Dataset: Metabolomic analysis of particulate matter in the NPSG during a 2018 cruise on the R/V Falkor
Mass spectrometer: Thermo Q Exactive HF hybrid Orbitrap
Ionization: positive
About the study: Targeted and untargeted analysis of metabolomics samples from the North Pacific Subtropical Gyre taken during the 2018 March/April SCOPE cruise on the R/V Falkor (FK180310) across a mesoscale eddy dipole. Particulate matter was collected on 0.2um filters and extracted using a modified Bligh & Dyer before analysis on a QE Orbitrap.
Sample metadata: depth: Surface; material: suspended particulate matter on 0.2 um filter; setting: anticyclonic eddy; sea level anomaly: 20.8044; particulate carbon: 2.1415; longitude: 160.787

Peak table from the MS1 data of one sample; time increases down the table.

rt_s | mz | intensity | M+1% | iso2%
226 | 183.113 | 8.1e4 | - | -
227 | 215.128 | 2.1e5 | - | -
227 | 258.134 | 1.3e5 | - | -
227 | 167.143 | 7.7e4 | - | -
227 | 426.270 | 6.0e4 | - | -
228 | 126.066 | 2.0e5 | - | -
228 | 149.013 | 7.6e4 | - | -
228 | 331.175 | 7.1e4 | - | -
228 | 122.071 | 6.9e4 | - | -
229 | 111.056 | 1.6e5 | - | -
229 | 141.113 | 1.5e5 | - | -
229 | 120.032 | 1.2e5 | - | -
229 | 449.089 | 9.6e4 | - | -
229 | 351.220 | 7.7e4 | - | -
229 | 214.107 | 6.1e4 | - | -
229 | 315.143 | 5.5e4 | - | -
230 | 388.233 | 1.1e5 | - | -
230 | 166.098 | 1.1e5 | - | -
230 | 525.085 | 9.7e4 | - | -
230 | 103.956 | 9.1e4 | - | -
230 | 386.042 | 9.1e4 | - | -
230 | 121.029 | 8.1e4 | - | -
230 | 452.249 | 7.8e4 | - | -
230 | 157.170 | 6.6e4 | - | -
230 | 241.004 | 6.5e4 | - | -
230 | 212.136 | 5.7e4 | - | -
231 | 237.911 | 1.0e5 | - | -
232 | 165.127 | 9.5e4 | - | -
232 | 357.967 | 8.0e4 | - | -
232 | 128.107 | 6.5e4 | - | -
233 | 147.984 | 9.5e4 | - | -
233 | 171.065 | 9.3e4 | - | -
233 | 411.989 | 8.8e4 | - | -
233 | 325.163 | 7.6e4 | - | -
233 | 338.181 | 5.3e4 | - | -
234 | 195.081 | 1.2e5 | - | -
234 | 285.030 | 6.4e4 | - | -
235 | 137.107 | 5.7e4 | - | -
235 | 466.265 | 5.7e4 | - | -
235 | 317.159 | 5.7e4 | - | -
236 | 221.117 | 6.8e4 | - | -
237 | 117.102 | 6.0e4 | - | -
238 | 140.079 | 5.5e4 | - | -
239 | 196.083 | 1.8e5 | - | -
239 | 192.138 | 7.2e4 | - | -
239 | 243.207 | 5.8e4 | - | -
239 | 143.070 | 5.6e4 | - | -
239 | 354.940 | 5.6e4 | - | -
239 | 119.090 | 5.5e4 | - | -
239 | 327.142 | 5.4e4 | - | -
239 | 169.050 | 5.2e4 | - | -
240 | 114.066 | 1.1e5 | - | -
240 | 105.045 | 7.1e4 | - | -
240 | 73.532 | 6.6e4 | - | -
240 | 129.066 | 6.3e4 | - | -
240 | 223.097 | 4.9e4 | - | -
241 | 299.185 | 7.8e4 | - | -
241 | 185.154 | 7.2e4 | - | -
242 | 103.087 | 6.5e4 | - | -
242 | 184.097 | 6.1e4 | - | -
243 | 167.118 | 6.0e4 | - | -
244 | 166.071 | 6.8e4 | - | -
245 | 134.090 | 1.6e5 | - | -
245 | 180.096 | 7.7e4 | - | -
245 | 297.132 | 7.0e4 | - | -
245 | 426.270 | 5.6e4 | - | -
245 | 84.081 | 5.2e4 | - | -
245 | 200.049 | 9.9e4 | - | -
245 | 133.084 | 8.7e4 | - | -
245 | 135.097 | 8.2e4 | - | -
245 | 454.265 | 5.9e4 | - | -
245 | 281.174 | 5.2e4 | - | -
246 | 271.190 | 7.6e4 | - | -
246 | 182.109 | 7.2e4 | - | -
246 | 89.071 | 6.9e4 | - | -
246 | 161.132 | 6.1e4 | - | -
247 | 256.154 | 5.8e4 | - | -
247 | 137.984 | 5.4e4 | - | -
247 | 396.037 | 5.1e4 | - | -
249 | 168.088 | 6.3e4 | - | -
250 | 259.154 | 5.6e4 | - | -
251 | 243.159 | 6.8e4 | - | -
251 | 164.107 | 5.3e4 | - | -
251 | 409.262 | 5.1e4 | - | -
252 | 354.940 | 5.9e4 | - | -
252 | 119.069 | 5.5e4 | - | -
253 | 137.046 | 1.2e5 | - | -
253 | 284.149 | 7.0e4 | - | -
253 | 362.181 | 5.1e4 | - | -
254 | 222.149 | 7.3e4 | - | -
254 | 171.084 | 5.5e4 | - | -
255 | 235.132 | 6.8e4 | - | -
255 | 71.050 | 4.8e4 | - | -
255 | 247.166 | 7.4e4 | - | -
255 | 152.047 | 5.7e4 | - | -
256 | 124.084 | 2.3e5 | - | -
256 | 158.118 | 1.5e5 | - | -
256 | 146.118 | 1.1e5 | - | -
256 | 147.092 | 5.8e4 | - | -
257 | 137.107 | 6.6e4 | - | -
257 | 253.105 | 5.9e4 | - | -
257 | 276.217 | 5.7e4 | - | -
257 | 169.049 | 5.3e4 | - | -
259 | 73.532 | 5.4e4 | - | -
260 | 111.039 | 7.1e4 | - | -
260 | 140.021 | 5.7e4 | - | -
262 | 265.143 | 4.8e4 | - | -
263 | 128.131 | 9.9e4 | - | -
263 | 195.027 | 9.7e4 | - | -
263 | 318.155 | 8.2e4 | - | -
263 | 454.265 | 5.7e4 | - | -
264 | 276.196 | 2.0e5 | - | -
264 | 174.136 | 1.3e5 | - | -
264 | 462.306 | 7.0e4 | - | -
264 | 462.270 | 6.8e4 | - | -
264 | 237.112 | 6.2e4 | - | -
265 | 84.081 | 5.0e4 | - | -
265 | 234.077 | 7.7e4 | - | -
265 | 281.174 | 7.3e4 | - | -
265 | 243.159 | 6.9e4 | - | -
265 | 83.050 | 6.8e4 | - | -
265 | 369.189 | 6.2e4 | - | -
265 | 143.070 | 5.7e4 | - | -
265 | 117.102 | 5.6e4 | - | -
265 | 97.040 | 5.3e4 | - | -
266 | 399.200 | 5.6e4 | - | -
267 | 420.223 | 5.1e4 | - | -
267 | 137.984 | 4.6e4 | - | -
268 | 385.184 | 5.7e4 | - | -
269 | 140.107 | 7.8e4 | - | -
269 | 373.093 | 6.8e4 | - | -
270 | 85.077 | 7.4e4 | - | -
270 | 184.105 | 6.1e4 | - | -
271 | 161.132 | 5.6e4 | - | -
273 | 192.123 | 1.5e5 | - | -
274 | 191.107 | 7.9e4 | - | -
274 | 295.190 | 7.4e4 | - | -
274 | 142.123 | 6.3e4 | - | -
274 | 346.259 | 4.7e4 | - | -
274 | 218.102 | 4.6e4 | - | -
275 | 151.148 | 6.6e4 | - | -
275 | 169.050 | 6.1e4 | - | -
275 | 235.132 | 5.3e4 | - | -
275 | 172.133 | 5.2e4 | - | -
276 | 238.107 | 1.8e5 | - | -
278 | 140.143 | 8.3e4 | - | -
278 | 396.037 | 5.4e4 | - | -
278 | 196.108 | 4.9e4 | - | -
279 | 285.144 | 1.4e5 | - | -
279 | 243.207 | 6.4e4 | - | -
279 | 73.532 | 5.8e4 | - | -
279 | 140.021 | 5.8e4 | - | -
279 | 119.090 | 5.0e4 | - | -
280 | 207.138 | 7.4e4 | - | -
280 | 230.175 | 6.6e4 | - | -
280 | 377.237 | 5.6e4 | - | -
280 | 103.087 | 5.6e4 | - | -
280 | 466.265 | 5.6e4 | - | -
280 | 406.207 | 4.8e4 | - | -
281 | 357.967 | 6.6e4 | - | -
281 | 111.039 | 6.5e4 | - | -
281 | 85.077 | 6.1e4 | - | -
281 | 164.107 | 5.6e4 | - | -
282 | 149.013 | 5.7e4 | - | -
282 | 388.269 | 5.5e4 | - | -
283 | 268.154 | 8.5e4 | - | -
283 | 101.079 | 7.4e4 | - | -
283 | 426.270 | 7.2e4 | - | -
283 | 253.105 | 5.5e4 | - | -
284 | 122.071 | 6.9e4 | - | -
284 | 325.163 | 6.5e4 | - | -
284 | 103.051 | 6.3e4 | - | -
285 | 185.117 | 1.7e5 | - | -
285 | 204.079 | 8.7e4 | - | -
285 | 346.259 | 6.9e4 | - | -
285 | 369.189 | 6.0e4 | - | -
285 | 359.206 | 5.6e4 | - | -
286 | 182.104 | 1.6e5 | - | -
286 | 256.154 | 6.1e4 | - | -
286 | 205.122 | 5.2e4 | - | -
286 | 128.107 | 5.2e4 | - | -
286 | 125.045 | 4.9e4 | - | -
286 | 165.062 | 1.0e5 | - | -
286 | 198.099 | 9.4e4 | - | -
287 | 104.107 | 1.4e5 | - | -
287 | 177.127 | 1.3e5 | - | -
287 | 259.118 | 6.7e4 | - | -
287 | 237.112 | 6.4e4 | - | -
287 | 228.131 | 6.1e4 | - | -
288 | 99.081 | 2.0e5 | - | -
288 | 175.112 | 7.6e4 | - | -
288 | 278.211 | 6.4e4 | - | -
288 | 96.045 | 6.3e4 | - | -
288 | 117.102 | 6.2e4 | - | -
288 | 200.128 | 5.8e4 | - | -
289 | 228.098 | 2.5e5 | - | -
289 | 280.263 | 9.3e4 | - | -
289 | 250.080 | 6.9e4 | - | -
289 | 232.118 | 6.9e4 | - | -
290 | 224.128 | 1.0e5 | - | -
290 | 152.082 | 8.1e4 | - | -
290 | 311.147 | 7.6e4 | - | -
290 | 159.117 | 7.0e4 | - | -
290 | 84.081 | 6.6e4 | - | -
290 | 192.138 | 6.2e4 | - | -
290 | 157.170 | 6.1e4 | - | -
290 | 315.143 | 5.2e4 | - | -
291 | 123.117 | 2.5e5 | - | -
291 | 149.096 | 1.5e5 | - | -
291 | 149.133 | 8.3e4 | - | -
291 | 446.275 | 7.8e4 | - | -
291 | 462.306 | 6.8e4 | - | -
291 | 362.181 | 5.9e4 | - | -
292 | 142.086 | 5.9e4 | - | -
292 | 359.206 | 5.6e4 | - | -
292 | 99.092 | 5.0e4 | - | -
293 | 207.138 | 6.1e4 | - | -
294 | 89.071 | 6.6e4 | - | -
295 | 207.102 | 7.8e4 | - | -
295 | 179.143 | 7.6e4 | - | -
295 | 452.249 | 6.8e4 | - | -
295 | 184.105 | 6.6e4 | - | -
295 | 393.231 | 6.5e4 | - | -
295 | 143.081 | 6.1e4 | - | -
296 | 476.285 | 7.2e4 | - | -
297 | 151.123 | 2.0e5 | - | -
297 | 301.164 | 1.4e5 | - | -
297 | 294.154 | 8.3e4 | - | -
297 | 357.967 | 6.9e4 | - | -
297 | 343.211 | 6.3e4 | - | -
297 | 391.284 | 6.2e4 | - | -
297 | 338.181 | 5.5e4 | - | -
298 | 313.996 | 1.0e5 | - | -
298 | 319.195 | 9.2e4 | - | -
298 | 134.118 | 8.8e4 | - | -
298 | 105.045 | 6.2e4 | - | -
299 | 142.123 | 5.1e4 | - | -
300 | 388.269 | 7.0e4 | - | -
300 | 83.050 | 6.1e4 | - | -
300 | 97.040 | 5.0e4 | - | -
302 | 346.259 | 5.6e4 | - | -
302 | 259.154 | 5.5e4 | - | -
302 | 235.133 | 5.3e4 | - | -
302 | 265.143 | 5.1e4 | - | -
303 | 145.105 | 2.5e5 | - | -
303 | 329.196 | 7.4e4 | - | -
303 | 492.280 | 6.4e4 | - | -
303 | 256.154 | 5.6e4 | - | -
304 | 373.093 | 7.2e4 | - | -
304 | 103.051 | 6.4e4 | - | -
304 | 71.050 | 5.3e4 | - | -
305 | 379.215 | 5.8e4 | - | -
305 | 166.071 | 5.7e4 | - | -
305 | 368.228 | 1.7e5 | - | -
305 | 394.207 | 7.0e4 | - | -
306 | 207.170 | 1.0e5 | - | -
306 | 149.133 | 9.0e4 | - | -
306 | 452.285 | 5.4e4 | - | -
307 | 86.097 | 1.3e5 | - | -
307 | 313.164 | 1.2e5 | - | -
307 | 285.030 | 9.4e4 | - | -
307 | 244.191 | 8.3e4 | - | -
307 | 149.014 | 7.5e4 | - | -
307 | 385.184 | 6.3e4 | - | -
307 | 290.269 | 6.2e4 | - | -
307 | 165.051 | 5.9e4 | - | -
307 | 276.217 | 5.8e4 | - | -
307 | 338.181 | 5.3e4 | - | -
307 | 355.174 | 5.2e4 | - | -
308 | 431.003 | 9.4e4 | - | -
308 | 283.115 | 9.2e4 | - | -
308 | 141.054 | 6.9e4 | - | -
308 | 203.184 | 5.7e4 | - | -
309 | 152.147 | 1.8e5 | - | -
309 | 323.187 | 6.2e4 | - | -
309 | 243.207 | 5.5e4 | - | -
311 | 490.057 | 1.0e5 | - | -
311 | 399.145 | 1.0e5 | - | -
311 | 420.223 | 6.9e4 | - | -
311 | 313.143 | 5.9e4 | - | -
312 | 77.073 | 2.6e5 | - | -
312 | 463.046 | 9.6e4 | - | -
312 | 137.060 | 6.9e4 | - | -
312 | 214.107 | 6.6e4 | - | -
312 | 83.050 | 5.3e4 | - | -
315 | 429.005 | 2.1e5 | - | -
315 | 197.122 | 9.1e4 | - | -
315 | 388.269 | 6.8e4 | - | -
315 | 143.070 | 6.3e4 | - | -
315 | 256.154 | 5.9e4 | - | -
315 | 142.123 | 5.2e4 | - | -
315 | 185.154 | 6.2e4 | - | -
317 | 297.132 | 6.4e4 | - | -
317 | 196.064 | 5.7e4 | - | -
317 | 184.170 | 2.4e5 | - | -
318 | 196.133 | 1.3e5 | - | -
318 | 426.270 | 7.6e4 | - | -
318 | 163.116 | 6.4e4 | - | -
318 | 189.123 | 5.8e4 | - | -
319 | 117.102 | 7.6e4 | - | -
320 | 462.306 | 6.5e4 | - | -
321 | 116.052 | 2.2e5 | - | -
321 | 325.201 | 1.1e5 | - | -
321 | 128.071 | 1.0e5 | - | -
322 | 414.989 | 9.7e4 | - | -
322 | 167.143 | 7.0e4 | - | -
322 | 234.077 | 6.7e4 | - | -
323 | 111.039 | 6.7e4 | - | -
324 | 163.112 | 1.1e5 | - | -
324 | 377.053 | 9.9e4 | - | -
324 | 182.118 | 8.9e4 | - | -
324 | 152.082 | 7.4e4 | - | -
324 | 394.207 | 5.9e4 | - | -
325 | 228.092 | 8.6e4 | - | -
326 | 230.139 | 1.9e5 | - | -
327 | 139.030 | 2.2e5 | - | -
327 | 275.149 | 8.1e4 | - | -
327 | 327.142 | 7.1e4 | - | -
327 | 169.050 | 6.2e4 | - | -
327 | 140.143 | 6.0e4 | - | -
327 | 192.138 | 6.0e4 | - | -
327 | 330.264 | 5.6e4 | - | -
328 | 230.175 | 7.5e4 | - | -
328 | 184.105 | 6.4e4 | - | -
328 | 274.165 | 2.3e5 | - | -
328 | 91.030 | 9.7e4 | - | -
328 | 330.227 | 8.6e4 | - | -
328 | 130.050 | 7.2e4 | - | -
329 | 177.091 | 8.8e4 | - | -
329 | 166.071 | 6.9e4 | - | -
329 | 113.096 | 6.8e4 | - | -
330 | 331.175 | 7.0e4 | - | -
330 | 278.211 | 6.7e4 | - | -
330 | 167.118 | 6.2e4 | - | -
330 | 248.186 | 5.9e4 | - | -
331 | 197.154 | 9.8e4 | - | -
331 | 283.115 | 9.7e4 | - | -
331 | 157.170 | 9.2e4 | - | -
331 | 85.065 | 9.0e4 | - | -
331 | 318.155 | 8.1e4 | - | -
331 | 147.984 | 7.1e4 | - | -
332 | 325.163 | 7.9e4 | - | -
332 | 126.091 | 7.3e4 | - | -
333 | 119.992 | 1.2e5 | - | -
333 | 267.121 | 8.0e4 | - | -
333 | 191.107 | 6.9e4 | - | -
333 | 185.154 | 6.5e4 | - | -
333 | 409.262 | 6.2e4 | - | -
334 | 136.112 | 1.7e5 | - | -
334 | 327.180 | 1.0e5 | - | -
335 | 239.128 | 1.8e5 | - | -
335 | 283.154 | 1.6e5 | - | -
335 | 167.071 | 1.6e5 | - | -
335 | 253.143 | 1.6e5 | - | -
335 | 390.212 | 1.4e5 | - | -
335 | 306.155 | 1.3e5 | - | -
335 | 310.186 | 1.0e5 | - | -
335 | 351.220 | 8.9e4 | - | -
335 | 229.107 | 8.6e4 | - | -
335 | 172.116 | 7.6e4 | - | -
335 | 207.102 | 7.5e4 | - | -
335 | 454.264 | 7.3e4 | - | -
335 | 450.306 | 7.1e4 | - | -
335 | 84.081 | 6.4e4 | - | -
335 | 462.306 | 5.6e4 | - | -
335 | 482.296 | 5.5e4 | - | -
336 | 271.154 | 1.5e5 | - | -
336 | 364.197 | 1.5e5 | - | -
336 | 241.154 | 1.2e5 | - | -
336 | 376.196 | 1.1e5 | - | -
336 | 241.107 | 1.1e5 | - | -
336 | 381.231 | 1.0e5 | - | -
336 | 231.123 | 9.4e4 | - | -
336 | 341.157 | 8.8e4 | - | -
336 | 165.988 | 8.7e4 | - | -
336 | 243.207 | 7.9e4 | - | -
336 | 388.269 | 7.5e4 | - | -
336 | 179.143 | 7.4e4 | - | -
336 | 172.133 | 7.2e4 | - | -
336 | 152.082 | 7.2e4 | - | -
336 | 186.944 | 6.8e4 | - | -
337 | 95.024 | 2.1e5 | - | -
337 | 195.102 | 1.6e5 | - | -
337 | 86.097 | 1.4e5 | - | -
337 | 448.254 | 1.1e5 | - | -
337 | 266.160 | 1.0e5 | - | -
337 | 89.071 | 8.2e4 | - | -
338 | 299.185 | 8.2e4 | - | -
338 | 82.053 | 7.4e4 | - | -
338 | 140.107 | 7.3e4 | - | -
338 | 276.144 | 2.5e5 | - | -
338 | 268.104 | 1.5e5 | - | -
338 | 494.296 | 9.0e4 | - | -
338 | 101.079 | 7.8e4 | - | -
338 | 97.040 | 7.1e4 | - | -
338 | 117.102 | 6.4e4 | - | -
339 | 147.117 | 1.2e5 | - | -
339 | 149.014 | 6.8e4 | - | -
340 | 366.212 | 1.6e5 | - | -
340 | 198.112 | 5.8e4 | - | -
